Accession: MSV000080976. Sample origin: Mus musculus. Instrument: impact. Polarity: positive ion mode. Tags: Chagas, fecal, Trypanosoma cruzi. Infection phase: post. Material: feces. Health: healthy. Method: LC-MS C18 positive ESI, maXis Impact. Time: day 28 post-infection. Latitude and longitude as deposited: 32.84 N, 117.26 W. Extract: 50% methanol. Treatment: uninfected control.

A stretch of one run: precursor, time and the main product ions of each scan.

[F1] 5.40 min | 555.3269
Strong (over 50%): 333.2084; 85.0324; 130.0895. Medium (10 to 50%): 144.1054; 189.1665; 274.1128; 203.1822; 119.0891; 183.0686; 334.2118; 164.0407; 122.0298; 243.1501; 133.1050; 147.1201; 231.1752; 426.2702; 378.2672; 148.1009; 394.2949; 355.2632; 105.0730.

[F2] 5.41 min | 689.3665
Strong (over 50%): 462.2685. Medium (10 to 50%): 337.2538; 463.2706; 192.0682; 146.0629; 319.2437; 338.2570; 227.1461; 174.0574. Weak (up to 10%): 208.0655; 318.2071; 355.2644; 464.2706; 126.0239; 209.1338; 653.3290; 199.1505; 320.2445; 213.1677; 373.2765; 431.2845; 227.1821.

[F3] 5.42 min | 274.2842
Strong (over 50%): 256.2672; 106.0897; 88.0795. Medium (10 to 50%): 214.0339; 230.2520; 102.0942; 257.2698; 149.1004; 212.2404; 159.0293; 70.0702; 106.0693; 93.0739. Weak (up to 10%): 119.0895; 121.1047; 256.0816; 79.0584.

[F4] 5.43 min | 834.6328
Strong (over 50%): 373.2750; 355.2647. Medium (10 to 50%): 426.3221; 374.2783; 356.2679. Weak (up to 10%): 391.2848; 427.3260; 431.2767; 392.2881; 357.2690.

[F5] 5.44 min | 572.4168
Strong (over 50%): 131.0734. Medium (10 to 50%): 505.3347; 103.0787. Weak (up to 10%): 189.1147; 117.0931; 132.0766; 492.3379; 175.1360; 247.1568; 233.1758.

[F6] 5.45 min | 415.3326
Strong (over 50%): 397.3102; 85.0322. Medium (10 to 50%): 145.1052; 213.1655; 398.3147; 147.1191; 159.1203; 133.1031; 121.1044; 119.0885; 135.1208; 173.1355; 161.1372; 303.2318; 255.2142; 109.1050; 241.1968; 171.1203; 143.0892; 227.1815; 95.0889; 199.1520.

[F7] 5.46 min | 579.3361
Strong (over 50%): 577.3563. Medium (10 to 50%): 505.3346. Weak (up to 10%): 506.3388.

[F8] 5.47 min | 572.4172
Strong (over 50%): 131.0735. Medium (10 to 50%): 505.3345; 103.0789. Weak (up to 10%): 189.1154; 132.0773; 117.0952; 175.1358.

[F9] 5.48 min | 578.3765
Strong (over 50%): 505.3353. Medium (10 to 50%): 506.3384. Weak (up to 10%): 507.3384; 576.3701.

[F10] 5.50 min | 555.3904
Strong (over 50%): 131.0735. Medium (10 to 50%): 103.0790. Weak (up to 10%): 335.2244; 117.0956; 132.0767; 130.0531; 277.0922; 122.0316; 175.1350; 144.1066; 85.0333; 189.1148; 324.2267.

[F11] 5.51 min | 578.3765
Strong (over 50%): 505.3359. Medium (10 to 50%): 506.3393. Weak (up to 10%): 507.3416.

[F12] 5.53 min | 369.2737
Strong (over 50%): 355.2613; 334.3118; 351.3383; 119.0903. Medium (10 to 50%): 109.1045; 335.3158; 121.1038; 81.0722; 133.1026; 145.1055; 163.1548; 159.1192; 215.1834; 199.1496; 332.2959; 149.0985; 147.1201; 95.0908; 157.1056; 245.1579; 149.1343; 173.1369.

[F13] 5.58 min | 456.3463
Strong (over 50%): 85.0324; 277.2182. Medium (10 to 50%): 135.1201; 144.1051; 121.1044; 149.0994; 379.2503; 259.2079; 361.2389; 149.1357; 278.2214; 147.1201; 95.0895; 133.1045; 107.0892; 109.1052; 161.1355. Weak (up to 10%): 165.1304; 81.0740; 93.0737; 145.1055; 241.1970.

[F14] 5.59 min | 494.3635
Strong (over 50%): 333.2438; 123.0471. Medium (10 to 50%): 149.0988; 85.0326; 189.1301; 334.2482; 305.2506; 435.2753; 144.1044. Weak (up to 10%): 203.1464; 150.1011; 163.0798; 175.1141; 492.3318; 149.0631; 124.0501; 436.2757; 190.1337; 151.0780; 143.1093; 109.1039; 351.2541.

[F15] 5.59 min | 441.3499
Strong (over 50%): 149.0990. Medium (10 to 50%): 189.1295; 85.0329; 150.1025; 301.2390; 121.1039; 339.2556. Weak (up to 10%): 175.1145; 109.1047; 147.1207; 133.1047; 201.1319; 107.0882; 203.1455; 174.1074; 163.1161; 95.0895; 135.1210; 149.1367; 144.1033; 119.0898; 145.1039.

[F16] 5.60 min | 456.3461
Strong (over 50%): 85.0325; 277.2187; 149.0990. Medium (10 to 50%): 121.1048; 135.1200; 144.1055; 361.2392; 149.1351; 379.2486; 278.2213; 147.1206; 189.1300; 95.0893; 107.0883; 93.0737; 259.2085; 109.1043; 133.1037; 241.1969; 119.0895. Weak (up to 10%): 161.1358; 159.1196.

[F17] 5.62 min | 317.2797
Strong (over 50%): 95.0893; 109.1049; 133.1045; 147.1198; 149.1354; 121.1048; 107.0891; 83.0902; 135.1202. Medium (10 to 50%): 81.0744; 93.0742; 123.1205; 119.0882; 97.1046; 161.1365; 111.0832; 263.2400; 137.0996; 105.0732; 249.1864; 163.1509; 69.0747.

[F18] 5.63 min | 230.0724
Strong (over 50%): 202.0350. Medium (10 to 50%): 169.0551; 158.0635; 174.0401; 130.0322. Weak (up to 10%): 215.0431; 203.0386; 202.0713; 156.0841; 197.0855; 170.0619; 115.0584; 184.0763; 196.0774; 130.0695; 186.0388; 182.0631; 168.0837; 154.0676; 175.0250; 142.0704; 184.0233.

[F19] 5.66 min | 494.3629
Strong (over 50%): 333.2443; 123.0473; 85.0326. Medium (10 to 50%): 334.2479; 305.2501; 435.2758; 144.1052. Weak (up to 10%): 124.0511; 436.2779; 163.0788; 306.2533; 149.0988; 137.0629; 351.2547; 149.0639; 111.0472.

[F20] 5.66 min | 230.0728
Strong (over 50%): 202.0342. Medium (10 to 50%): 169.0549; 158.0632; 174.0396; 130.0324; 197.0870; 215.0436; 203.0370. Weak (up to 10%): 202.0701; 170.0615; 156.0858; 184.0226; 147.0297; 186.0411; 184.0779; 115.0571; 128.0686; 159.0288; 143.0545; 182.0623; 188.0544; 140.0538.

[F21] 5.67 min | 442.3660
Strong (over 50%): 85.0328. Medium (10 to 50%): 144.1056. Weak (up to 10%): 95.0899; 109.1051; 263.2389; 149.0999; 147.1194; 121.1042; 365.2701; 86.0361; 133.1048; 149.1366; 161.1360; 81.0743; 123.1204; 245.2294; 135.1200; 189.1313; 83.0906; 163.1518; 97.1054.

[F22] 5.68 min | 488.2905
Strong (over 50%): 486.3819; 116.0738. Medium (10 to 50%): 86.1008; 485.3129; 393.2627; 486.3076; 85.0331; 149.1003; 145.0533; 144.1050; 232.1380; 133.1042; 159.1212; 187.1512; 95.0898; 135.1210; 161.1388; 229.1599. Weak (up to 10%): 394.2669; 121.1049; 147.1207; 443.3126.

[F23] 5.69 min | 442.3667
Strong (over 50%): 85.0325. Medium (10 to 50%): 144.1049. Weak (up to 10%): 95.0891; 109.1048; 86.0357; 263.2385; 97.1051; 83.0901; 81.0744; 121.1045; 123.1205; 149.0986; 135.1206; 147.1196; 365.2711; 161.1359; 133.1041.

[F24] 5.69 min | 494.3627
Strong (over 50%): 333.2446; 123.0474. Medium (10 to 50%): 85.0327; 334.2477; 435.2749; 305.2499; 144.1053. Weak (up to 10%): 436.2784; 165.0942; 149.0997; 124.0507; 306.2556; 189.1303; 137.0638; 163.0796; 149.0619; 351.2570; 111.0478.

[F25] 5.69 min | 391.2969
Strong (over 50%): 355.2643; 159.1207. Medium (10 to 50%): 133.1047; 373.2755; 161.1358; 147.1188; 356.2683; 337.2532; 199.1499; 173.1359; 213.1664; 145.1033; 131.0880; 107.0899; 121.1057; 105.0748; 135.1204; 175.1516; 195.1422; 157.1045; 227.1827; 95.0892.

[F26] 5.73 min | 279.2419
Strong (over 50%): 95.0897; 81.0741. Medium (10 to 50%): 109.1043; 121.1046; 147.1209; 93.0739; 107.0894; 135.1200; 91.0580; 119.0889; 131.0896; 261.2225; 67.0602; 133.1046; 149.0993; 79.0584; 145.1034; 159.1190; 149.1341; 161.1351; 105.0746; 173.1368.

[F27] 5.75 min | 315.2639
Strong (over 50%): 95.0893; 109.1047; 81.0743. Medium (10 to 50%): 135.1199; 121.1044; 107.0894; 93.0738; 123.1205; 133.1042; 161.1356; 147.1200; 261.2232; 119.0889; 279.2343; 79.0586; 155.1096; 149.1357; 145.1039; 105.0736; 131.0889; 67.0593; 173.1300.

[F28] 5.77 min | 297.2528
Strong (over 50%): 95.0892; 81.0740; 109.1045. Medium (10 to 50%): 121.1046; 135.1205; 93.0740; 107.0890; 119.0893; 123.1201; 79.0590; 133.1048; 279.2338; 161.1358; 261.2224; 105.0736; 67.0598; 149.1352; 91.0571; 147.1208; 145.1044; 83.0902; 131.0887.

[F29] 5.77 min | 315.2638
Strong (over 50%): 95.0893; 81.0743; 109.1045. Medium (10 to 50%): 135.1199; 121.1046; 93.0739; 107.0892; 123.1200; 133.1044; 147.1197; 119.0889; 161.1351; 145.1041; 79.0585; 261.2224; 67.0592; 131.0885; 149.1355; 279.2340; 155.1099; 91.0580; 105.0734.

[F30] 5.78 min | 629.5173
Strong (over 50%): 131.0735; 279.2343. Medium (10 to 50%): 297.2449; 103.0790; 261.2235; 280.2372; 189.1145. Weak (up to 10%): 611.4866; 117.0948; 109.1047; 175.1368; 95.0891; 132.0770; 243.2130; 247.1548; 161.1343; 612.4882; 123.1204; 121.1053; 147.1190.

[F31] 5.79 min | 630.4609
Strong (over 50%): 131.0735. Medium (10 to 50%): 103.0789; 563.3774; 279.2339. Weak (up to 10%): 132.0765; 117.0948; 189.1153; 175.1362; 261.2234; 247.1561.

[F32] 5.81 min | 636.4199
Strong (over 50%): 563.3779. Medium (10 to 50%): 564.3806. Weak (up to 10%): 565.3828.

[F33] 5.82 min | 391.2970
Strong (over 50%): 309.2599; 355.2654; 145.1046. Medium (10 to 50%): 337.2546; 149.1361; 215.1826; 310.2638; 199.1505; 201.1664; 213.1664; 147.1202; 356.2697; 159.1200; 161.1360; 133.1045. Weak (up to 10%): 319.2449; 245.1570; 227.1817; 107.0893; 121.1054; 119.0888; 173.1356.

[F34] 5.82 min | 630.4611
Strong (over 50%): 131.0736. Medium (10 to 50%): 103.0791; 563.3779; 189.1149. Weak (up to 10%): 132.0759; 117.0951; 175.1365; 279.2343; 247.1573.

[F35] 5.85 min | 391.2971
Strong (over 50%): 309.2600; 145.1044; 355.2652. Medium (10 to 50%): 199.1509; 337.2548; 215.1819; 310.2631; 149.1356; 213.1665; 201.1666; 147.1201; 159.1204; 356.2683; 227.1820; 133.1044; 161.1361; 107.0891; 119.0890. Weak (up to 10%): 245.1565; 319.2439; 109.1048; 121.1046.

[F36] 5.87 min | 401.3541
Strong (over 50%): 383.3324; 135.1203; 147.1198. Medium (10 to 50%): 161.1364; 201.1659; 149.1359; 133.1048; 109.1048; 215.1832; 163.1514; 121.1035; 127.1143; 107.0896; 95.0890; 159.1196; 297.2617; 384.3372; 365.3214; 175.1502; 173.1356; 203.1812; 187.1510.

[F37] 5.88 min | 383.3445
Strong (over 50%): 147.1205; 161.1351; 109.1051; 135.1198; 93.0743; 119.0899; 104.1106; 149.1360; 102.0948. Medium (10 to 50%): 163.1523; 81.0731; 95.0903; 121.1047; 215.1819; 145.1027; 105.0745; 162.0242; 189.1670; 133.1038; 107.0884; 131.0893; 187.1529.

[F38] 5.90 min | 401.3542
Strong (over 50%): 383.3302; 135.1208; 161.1357; 147.1208; 149.1363; 201.1663; 109.1041; 133.1041; 215.1815. Medium (10 to 50%): 163.1518; 159.1197; 365.3234; 121.1044; 189.1656; 175.1514; 95.0898; 119.0894; 107.0904; 123.1196; 187.1519; 127.1161; 203.1834.

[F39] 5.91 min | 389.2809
Strong (over 50%): 325.2542; 147.1196; 145.1041. Medium (10 to 50%): 309.2585; 213.1662; 353.2484; 199.1514; 355.2651; 307.2439; 161.1361; 371.2607; 211.1497; 159.1206; 326.2577; 119.0896; 335.2387; 133.1037; 243.1395; 201.1663; 215.1816; 107.0899; 121.1057.

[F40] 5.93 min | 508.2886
Strong (over 50%): 151.0783. Medium (10 to 50%): 126.0255; 191.1097; 205.1250. Weak (up to 10%): 152.0818; 149.0992; 135.1194; 177.0919; 109.1054; 358.2084; 123.1200; 121.1051; 234.0840; 133.1053; 222.0831; 177.1303; 203.1095; 149.1369; 221.1309; 107.0896; 208.0677; 175.1147.

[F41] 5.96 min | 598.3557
Strong (over 50%): 208.0633; 162.0581; 355.2655; 190.0525; 146.0636. Medium (10 to 50%): 356.2682; 337.2521; 462.2689; 209.0662; 163.0611. Weak (up to 10%): 191.0562; 245.1576; 147.0649; 213.1679; 463.2733; 159.1201; 147.1197; 247.1724; 338.2580; 319.2448.

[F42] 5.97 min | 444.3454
Strong (over 50%): 85.0324; 151.0787; 191.1102. Medium (10 to 50%): 287.2226; 149.0992; 133.1044; 107.0892; 189.1298; 144.1055; 109.1035; 135.1201; 175.1145; 325.2398; 131.0875; 159.1182; 121.1038; 147.1210; 135.0827; 149.1366; 152.0841; 442.3518; 157.1058.

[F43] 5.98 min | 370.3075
Strong (over 50%): 85.0327. Medium (10 to 50%): 268.2679; 144.1055; 311.2244; 355.2675; 135.1195; 191.1818. Weak (up to 10%): 351.3145; 121.1038; 133.1050; 145.1038; 109.1066; 261.1873; 119.0897; 199.1548; 95.0893; 147.1218; 337.2539; 159.1199; 213.1660; 269.2684; 149.0974.

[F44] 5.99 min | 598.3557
Strong (over 50%): 162.0581; 208.0629; 355.2648; 190.0525. Medium (10 to 50%): 146.0636; 356.2687; 209.0664. Weak (up to 10%): 163.0613; 462.2703; 337.2555; 191.0551; 245.1559; 147.0651; 319.2466; 357.2707; 159.1205.

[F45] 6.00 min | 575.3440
Strong (over 50%): 271.1826. Medium (10 to 50%): 299.1776; 319.1858; 272.1866; 172.1188; 412.2617; 229.1568; 300.1797. Weak (up to 10%): 347.1820; 206.1034; 158.0990; 124.1150; 320.1888; 116.0744; 413.2674.

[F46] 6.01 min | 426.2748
Strong (over 50%): 285.2448. Medium (10 to 50%): 286.2495; 149.0991; 151.0782; 254.2484. Weak (up to 10%): 133.1042; 147.1196; 191.1079; 211.2101; 159.1200; 175.1170; 161.1355; 107.0892; 123.0458; 109.1040; 155.0121; 189.1305; 95.0908; 93.0745; 145.1066; 81.0742; 119.0883.

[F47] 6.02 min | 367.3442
Strong (over 50%): 350.3067. Medium (10 to 50%): 351.3119; 85.0326; 365.2699; 72.0859. Weak (up to 10%): 81.0746; 121.1049; 149.1353; 161.1370; 275.0580; 332.2965; 95.0898; 98.0657; 107.0851; 93.0723; 133.1056; 205.1258; 173.1373.

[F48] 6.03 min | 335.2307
Strong (over 50%): 151.0790. Medium (10 to 50%): 152.0819; 191.1078. Weak (up to 10%): 135.1204; 123.0825; 189.0928; 95.0903; 81.0726; 93.0752; 173.0990; 192.1147; 203.1075.

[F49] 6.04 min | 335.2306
Strong (over 50%): 151.0787. Medium (10 to 50%): 191.1093; 152.0815. Weak (up to 10%): 177.0909; 123.0843; 205.1246; 135.1205.

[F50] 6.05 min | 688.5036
Strong (over 50%): 131.0735. Medium (10 to 50%): 117.0939. Weak (up to 10%): 189.1148; 103.0795; 621.4199; 175.1363; 132.0777; 247.1579.

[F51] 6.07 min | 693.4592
Strong (over 50%): 621.4199. Medium (10 to 50%): 622.4240; 131.0738. Weak (up to 10%): 132.0749; 623.4205; 117.0937.

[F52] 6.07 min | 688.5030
Strong (over 50%): 131.0736. Medium (10 to 50%): 103.0791; 189.1150; 621.4166. Weak (up to 10%): 117.0943; 175.1353; 132.0775; 247.1563; 305.1979.

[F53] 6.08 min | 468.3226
Strong (over 50%): 184.0758. Medium (10 to 50%): 104.1109; 131.0736; 351.2522. Weak (up to 10%): 159.1196; 86.1003; 125.0022; 395.2952; 185.0790; 119.0877; 285.2457; 413.3054; 189.1290; 95.0885; 149.1363; 171.1232; 415.3206; 431.2520; 85.0328; 162.1154; 258.1124; 451.2987.

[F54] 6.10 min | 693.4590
Strong (over 50%): 621.4191. Medium (10 to 50%): 622.4243; 131.0743. Weak (up to 10%): 623.4265; 103.0795; 117.0922; 379.2468; 132.0778.

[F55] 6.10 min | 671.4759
Strong (over 50%): 131.0741. Medium (10 to 50%): 103.0798; 132.0780. Weak (up to 10%): 117.0961; 189.1145; 362.2715; 175.1372; 668.4757; 360.2506; 669.4867; 500.3734.

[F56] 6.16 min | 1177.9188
Strong (over 50%): 357.2804. Medium (10 to 50%): 358.2837; 375.2907; 785.5928. Weak (up to 10%): 786.5965; 339.2699; 376.2940; 359.2868.

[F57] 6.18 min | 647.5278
Strong (over 50%): 279.2342. Medium (10 to 50%): 297.2444; 280.2378; 261.2242. Weak (up to 10%): 95.0892; 109.1047; 298.2467; 243.2137; 123.1203; 137.1361; 262.2266; 147.1200; 315.2565; 135.1214; 161.1373; 121.1045.

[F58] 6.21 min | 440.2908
Strong (over 50%): 299.2606. Medium (10 to 50%): 437.3498; 300.2632; 268.2661; 149.0992; 438.3556. Weak (up to 10%): 158.0954; 95.0891; 175.1195; 116.0739; 185.1353; 187.1511; 378.3031; 109.1050; 421.3481; 189.1303; 201.1661; 133.1047; 155.0130; 93.0741; 420.3231; 191.1080.

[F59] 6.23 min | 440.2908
Strong (over 50%): 299.2597. Medium (10 to 50%): 300.2648; 437.3504; 268.2647; 149.0996. Weak (up to 10%): 438.3514; 175.1212; 158.0951; 155.0123; 95.0888; 189.1306; 109.1042; 133.1049; 116.0728; 123.1214.

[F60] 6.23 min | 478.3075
Strong (over 50%): 306.2812. Medium (10 to 50%): 307.2840; 149.0995; 189.1303. Weak (up to 10%): 175.1141; 339.2696.
